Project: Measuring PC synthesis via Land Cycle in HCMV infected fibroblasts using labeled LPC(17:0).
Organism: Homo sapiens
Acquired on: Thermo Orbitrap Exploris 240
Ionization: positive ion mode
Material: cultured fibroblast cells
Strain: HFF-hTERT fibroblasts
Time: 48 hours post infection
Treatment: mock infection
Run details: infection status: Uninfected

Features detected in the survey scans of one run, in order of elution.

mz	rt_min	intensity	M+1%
1064.9567	12.80	1.1e5	68
966.8258	12.80	8.9e4	72
841.7606	12.80	7.5e4	-
951.7766	12.80	7.4e4	72
860.8051	12.80	5.0e4	-
613.5147	12.80	4.9e4	-
892.8314	12.82	5.4e5	59
897.7877	12.82	1.1e5	-
772.6957	12.83	6.7e5	62
856.7892	12.83	4.2e5	65
777.6510	12.83	3.4e5	55
793.6252	12.83	9.7e4	-
700.2518	12.83	6.7e4	-
814.7428	12.84	6.4e4	-
910.8200	12.84	5.2e4	-
842.7747	12.84	5.1e4	-
689.6202	12.86	1.5e5	59
867.7765	12.86	9.2e4	50
969.8663	12.86	6.8e4	-
946.9146	12.87	1.1e5	90
768.7585	12.87	6.2e4	-
918.8470	12.88	2.8e5	63
862.8210	12.88	1.6e5	50
425.1742	12.88	1.1e5	-
743.6098	12.90	1.7e5	62
792.7585	12.90	1.5e5	62
1002.9415	12.90	1.3e5	76
764.7270	12.90	1.2e5	63
923.8022	12.90	5.9e4	60
1345.1468	12.91	2.1e5	72
677.6201	12.91	9.1e4	-
1429.2397	12.91	7.2e4	100
1350.1019	12.91	6.5e4	-
1090.9733	12.91	5.4e4	-
1006.8786	12.93	7.6e4	60
484.2752	12.93	5.1e4	-
961.8182	12.94	1.3e5	82
579.5346	12.94	6.4e4	-
950.9102	12.95	4.0e5	67
1040.9568	12.95	3.2e5	63
922.8784	12.95	2.7e5	59
901.7610	12.95	1.5e5	67
798.7113	12.95	1.4e5	60
956.8629	12.97	6.5e5	66
882.8059	12.97	9.0e4	87
803.6667	12.97	5.9e4	-
490.3162	12.97	5.4e4	-
532.3632	12.99	4.9e4	-
715.6358	13.01	2.8e5	56
710.6804	13.01	2.1e5	67
794.7741	13.01	1.8e5	66
976.9256	13.02	4.7e5	64
1066.9731	13.02	1.0e5	76
1432.2579	13.02	5.3e4	-
911.8022	13.04	6.7e5	61
818.7740	13.04	4.4e5	55
769.6250	13.04	4.3e5	51
790.7426	13.04	3.2e5	59
948.8945	13.04	2.7e5	81
775.7063	13.04	1.7e5	56
1347.1593	13.04	1.5e5	97
927.7762	13.04	1.5e5	77
804.7582	13.04	1.2e5	51
830.7740	13.04	1.0e5	59
987.8339	13.04	5.1e4	88
579.2716	13.05	5.2e4	-
1017.7864	13.06	1.0e5	124
1431.2527	13.08	7.9e4	-
1002.9408	13.09	1.5e5	88
974.9101	13.09	1.2e5	83
736.6961	13.09	9.6e4	-
953.7925	13.09	7.1e4	-
1018.8576	13.09	7.0e4	-
1016.9568	13.10	7.1e5	76
820.7902	13.10	9.8e4	36
741.6518	13.10	8.1e4	68
937.8181	13.12	2.5e5	64
1029.9598	13.12	5.5e4	-
968.8417	13.13	2.2e5	70
1052.9356	13.13	1.4e5	75
922.9144	13.13	6.8e4	81
894.8471	13.15	1.2e5	62
970.8785	13.15	1.0e5	69
838.8210	13.15	7.0e4	-
973.7974	13.15	5.6e4	-
979.9442	13.15	5.5e4	-
774.7114	13.16	6.4e5	54
858.8049	13.16	4.4e5	65
779.6668	13.16	3.5e5	70
795.6407	13.16	7.4e4	71
816.7583	13.16	5.0e4	-
844.7904	13.17	6.7e4	76
703.6358	13.19	5.8e5	47
782.7741	13.19	3.2e5	55
698.6802	13.19	1.7e5	58
963.8342	13.19	1.1e5	83
1008.8940	13.19	8.8e4	-
719.6098	13.19	5.2e4	-
1000.9252	13.19	4.9e4	-
994.8573	13.20	5.8e5	81
1078.9518	13.20	2.9e5	80
999.8128	13.20	1.2e5	80
869.7918	13.20	7.2e4	-
1378.1333	13.20	6.4e4	86
1042.9725	13.21	2.6e5	79
864.8367	13.21	1.3e5	66
948.9305	13.21	1.2e5	73
1064.9353	13.21	6.3e4	-
958.8787	13.23	5.6e5	63
894.8259	13.23	2.5e5	72
978.9199	13.23	1.4e5	74
920.8625	13.23	1.2e5	65
1028.9569	13.23	6.4e4	-
1004.9545	13.23	6.1e4	75
277.1797	13.23	5.5e4	-
794.7740	13.24	3.0e5	58
745.6254	13.24	2.9e5	53
766.7427	13.24	2.0e5	68
751.7058	13.24	1.2e5	-
1436.3149	13.24	1.2e5	107
1054.7961	13.24	1.0e5	157
780.7582	13.24	8.2e4	-
806.7741	13.24	8.1e4	-
1457.2715	13.24	7.6e4	107
1009.8974	13.24	6.4e4	-
1377.2009	13.24	6.1e4	-
797.6384	13.24	5.6e4	-
769.6732	13.24	5.0e4	-
1373.1780	13.25	2.5e5	73
762.7114	13.25	1.5e5	69
944.8420	13.25	1.4e5	54
767.6671	13.25	1.2e5	-
846.8051	13.25	1.1e5	76
1028.9354	13.25	6.9e4	84
546.3595	13.25	6.4e4	-
1021.8744	13.25	5.1e4	-
800.7272	13.27	1.4e5	48
805.6826	13.27	7.4e4	-
884.8208	13.27	6.9e4	-
1034.9098	13.27	5.4e4	-
974.9459	13.27	5.2e4	-
1030.9724	13.27	5.1e4	-
690.4993	13.28	5.0e4	-
946.8787	13.30	1.7e5	74
925.7968	13.30	1.1e5	70
1031.9760	13.30	6.0e4	-
989.8490	13.30	5.4e4	75
970.8574	13.31	4.3e5	64
920.8415	13.31	3.4e5	75
1004.9355	13.31	2.1e5	80
1054.9515	13.31	1.9e5	92
1375.1899	13.31	1.8e5	-
975.8132	13.31	1.0e5	66
1020.8730	13.31	6.9e4	-
838.7847	13.31	5.9e4	-
969.8660	13.32	5.3e4	-
913.8179	13.34	4.8e5	66
950.9101	13.34	1.6e5	94
1068.9888	13.34	1.5e5	71
820.7897	13.34	1.4e5	73
792.7583	13.34	1.3e5	49
929.7918	13.34	1.1e5	57
777.7221	13.34	6.0e4	-
978.9411	13.35	2.5e5	74
771.6406	13.35	1.3e5	62
996.8731	13.36	2.9e5	69
1080.9675	13.36	1.6e5	80
1001.8284	13.36	6.4e4	77
1376.1960	13.38	1.5e5	-
1459.2830	13.38	9.6e4	58
910.8368	13.38	8.4e4	64
976.9250	13.38	5.8e4	-
826.7427	13.39	1.1e5	64
1030.9513	13.39	9.7e4	100
1004.9566	13.39	8.8e4	54
831.6979	13.39	5.1e4	-
1018.9725	13.41	3.1e5	92
946.8577	13.41	1.8e5	70
1010.9097	13.41	9.3e4	79
1091.8059	13.41	7.5e4	144
1095.0044	13.41	6.2e4	-
209.1172	13.42	5.7e5	-
934.8782	13.42	5.5e5	74
939.8339	13.42	1.3e5	82
908.8416	13.43	5.5e4	76
743.6672	13.45	1.9e5	62
823.8090	13.45	1.4e5	-
822.8055	13.46	1.5e5	-
738.7117	13.46	1.5e5	75
369.3515	13.47	4.7e5	34
1044.9882	13.47	4.2e5	82
797.6564	13.47	2.5e5	58
846.8050	13.47	2.4e5	70
818.7739	13.47	2.2e5	53
965.8498	13.47	1.8e5	60
803.7377	13.47	1.4e5	65
1030.9728	13.47	9.3e4	79
832.7896	13.47	8.1e4	-
858.8049	13.47	5.5e4	-
1002.9417	13.47	5.0e4	-
934.8575	13.49	7.5e4	-
986.9101	13.53	5.0e5	-
1072.0077	13.53	1.5e5	44
848.8180	13.53	6.3e4	73
764.7273	13.54	1.0e5	43
991.8651	13.54	9.1e4	73
950.9464	13.54	6.6e4	-
896.8414	13.57	2.5e5	63
980.9354	13.57	1.3e5	72
1128.8146	13.57	6.8e4	161
807.6982	13.57	5.2e4	-
972.8732	13.58	2.6e5	75
1071.0044	13.58	2.0e5	-
1056.9671	13.58	1.6e5	67
1402.2129	13.58	1.5e5	-
802.7429	13.58	8.9e4	-
886.8360	13.58	8.0e4	-
977.8288	13.58	7.0e4	63
1022.8887	13.58	6.0e4	-
1032.9880	13.58	5.9e4	-
1485.3019	13.60	6.4e4	90
1036.9257	13.60	6.2e4	-
976.9617	13.60	6.1e4	-
892.8680	13.60	5.5e4	-
623.5758	13.61	1.1e5	-
948.8939	13.61	7.9e4	80
965.9072	13.61	7.8e4	-
1006.9513	13.62	5.3e5	73
927.8125	13.62	3.1e5	69
999.8922	13.62	1.0e5	36
624.5792	13.62	7.2e4	-
731.6670	13.64	3.5e5	44
810.8056	13.64	2.0e5	77
726.7116	13.64	1.3e5	-
992.9355	13.64	1.2e5	71
964.9044	13.64	7.8e4	-
1401.2092	13.65	1.6e5	-
1059.0034	13.65	5.9e4	-
1403.2212	13.67	1.4e5	93
974.9099	13.67	1.3e5	68
1147.9591	13.67	9.3e4	93
1487.3156	13.67	7.2e4	73
1097.0195	13.67	5.5e4	101
371.3155	13.67	5.4e4	-
918.8834	13.67	5.3e4	-
1004.9358	13.67	5.3e4	-
969.8678	13.67	5.1e4	-
573.4917	13.67	5.1e4	-
976.8918	13.67	4.9e4	-
1032.9668	13.68	7.1e5	72
794.7739	13.68	6.2e5	57
773.6564	13.68	6.1e5	53
1492.3772	13.68	5.5e5	96
779.7372	13.68	3.2e5	70
953.8283	13.68	2.8e5	60
1487.4222	13.68	2.2e5	146
649.5915	13.68	1.9e5	48
1018.9510	13.68	1.8e5	51
834.8052	13.68	1.7e5	66
808.7896	13.68	1.6e5	72
998.8892	13.68	1.4e5	-
1012.9242	13.68	1.4e5	55
825.6697	13.68	1.4e5	49
990.9571	13.68	1.0e5	-
766.7428	13.68	9.9e4	-
990.9196	13.68	8.2e4	86
842.6600	13.68	7.2e4	-
1082.9826	13.68	6.6e4	89
1571.5162	13.68	6.6e4	-
815.6409	13.68	5.5e4	-
992.9591	13.68	5.3e4	-
462.2658	13.68	5.0e4	-
1166.3240	13.71	9.5e4	147
1406.1640	13.71	5.8e4	-
1024.9045	13.72	7.0e4	90
822.7541	13.72	5.4e4	-
936.8937	13.73	2.1e5	74
1020.9877	13.73	1.4e5	66
799.6720	13.75	1.1e5	58
783.6981	13.76	6.2e5	54
848.8205	13.76	1.2e5	72
820.7896	13.76	9.6e4	61
805.7534	13.76	7.6e4	54
1058.9823	13.78	1.1e5	75
967.8662	13.78	1.0e5	95
979.8477	13.78	5.9e4	-
962.9102	13.79	5.6e5	61
1047.0037	13.79	3.2e5	72
1032.9879	13.79	6.5e4	81
974.8887	13.80	1.6e5	80
854.7736	13.80	1.2e5	77
938.8659	13.80	8.0e4	91
936.8726	13.82	5.9e4	-
1430.2438	13.83	9.3e4	-
988.9257	13.84	6.4e5	69
1073.0202	13.84	3.3e5	90
1059.0043	13.84	7.0e4	68
993.8807	13.86	1.4e5	68
759.6983	13.87	7.5e4	65
838.8365	13.87	5.6e4	-
1202.8331	13.87	5.5e4	187
766.7428	13.89	3.2e5	54
850.8362	13.89	3.0e5	62
771.6980	13.89	2.9e5	64
804.7585	13.89	1.0e5	69
1429.2401	13.89	9.0e4	-
1084.9989	13.89	7.7e4	61
1000.9046	13.90	1.3e5	81
888.8517	13.90	7.5e4	69
809.7138	13.90	6.3e4	-
1014.9410	13.91	2.0e5	67
1099.0355	13.91	1.2e5	60
1431.2521	13.94	9.0e4	-
1008.9672	13.95	9.9e4	101
929.8282	13.95	8.1e4	-
1004.9929	13.95	7.7e4	-
924.8725	13.97	1.9e5	67
976.9256	13.97	6.2e4	64
920.8988	13.98	7.8e4	69
1240.3439	14.00	9.4e4	125
1432.2578	14.00	8.0e4	52
1005.9961	14.00	5.6e4	-
950.8887	14.01	5.0e5	79
1020.9669	14.01	5.6e4	-
1034.9826	14.02	2.4e5	85
955.8441	14.02	1.4e5	54
946.9147	14.02	9.7e4	59
878.8167	14.04	8.8e4	-
1031.0089	14.04	8.8e4	67
754.7427	14.06	4.5e5	57
976.9041	14.06	2.0e5	67
775.6723	14.06	1.6e5	41
824.8220	14.06	1.2e5	73
788.6156	14.06	1.1e5	-
796.7896	14.06	1.0e5	-
1060.9981	14.06	1.0e5	62
1002.9408	14.06	5.1e4	69
1523.4276	14.08	9.7e4	-
1040.9561	14.08	5.4e4	69
462.2657	14.08	5.2e4	-
835.2376	14.08	5.0e4	-
850.8362	14.09	3.3e5	64
1548.4398	14.09	1.1e5	131
836.8207	14.09	1.1e5	63
1049.0193	14.09	9.6e4	62
763.7304	14.09	5.8e4	-
801.6876	14.10	2.9e5	73
822.8051	14.10	2.4e5	63
807.7689	14.10	1.9e5	47
964.9258	14.10	1.5e5	72
862.8361	14.10	1.0e5	49
853.7007	14.10	7.0e4	48
1175.9897	14.10	5.6e4	-
1544.4872	14.10	5.2e4	-
1276.8529	14.13	8.4e4	105
990.9412	14.15	2.6e5	74
1075.0356	14.15	2.3e5	67
995.8961	14.15	7.3e4	70
811.7294	14.17	5.3e4	-
806.7741	14.19	6.9e4	-
1016.9567	14.20	1.8e5	64
1002.9203	14.20	5.8e4	70
1021.9120	14.20	5.0e4	72
1101.0512	14.23	1.0e5	101
1457.2719	14.23	7.4e4	84
1042.9729	14.24	5.2e4	-
1315.8626	14.26	1.2e5	71
1314.3632	14.26	8.8e4	117
799.7294	14.27	9.4e4	63
962.9101	14.27	9.2e4	-
1316.3613	14.27	7.7e4	114
853.8552	14.27	5.4e4	-
1028.9355	14.27	5.2e4	78
773.7135	14.28	5.5e4	-
787.7293	14.28	5.0e4	-
878.8675	14.30	9.7e4	51
794.7740	14.30	9.6e4	72
1460.2888	14.30	5.2e4	56
1033.0244	14.31	5.0e4	-
948.9304	14.32	5.4e4	66
952.9046	14.34	5.7e4	-
209.1172	14.35	5.8e5	-
978.9198	14.38	7.7e4	51
1004.9355	14.43	6.6e4	94
878.8162	14.45	8.7e4	-
1281.0520	14.46	4.1e5	93
1365.1460	14.46	1.5e5	103
1286.0070	14.46	1.1e5	115
852.8519	14.46	7.8e4	68
992.9567	14.46	6.0e4	-
866.8674	14.47	4.7e5	63
787.7294	14.47	4.4e5	66
369.3515	14.47	3.9e5	27
782.7740	14.47	3.3e5	56
803.7036	14.47	6.2e4	-
1388.3815	14.49	7.3e4	153
892.8830	14.50	1.4e5	69
808.7896	14.50	1.2e5	82
813.7450	14.50	1.2e5	48
824.8206	14.50	4.9e4	-
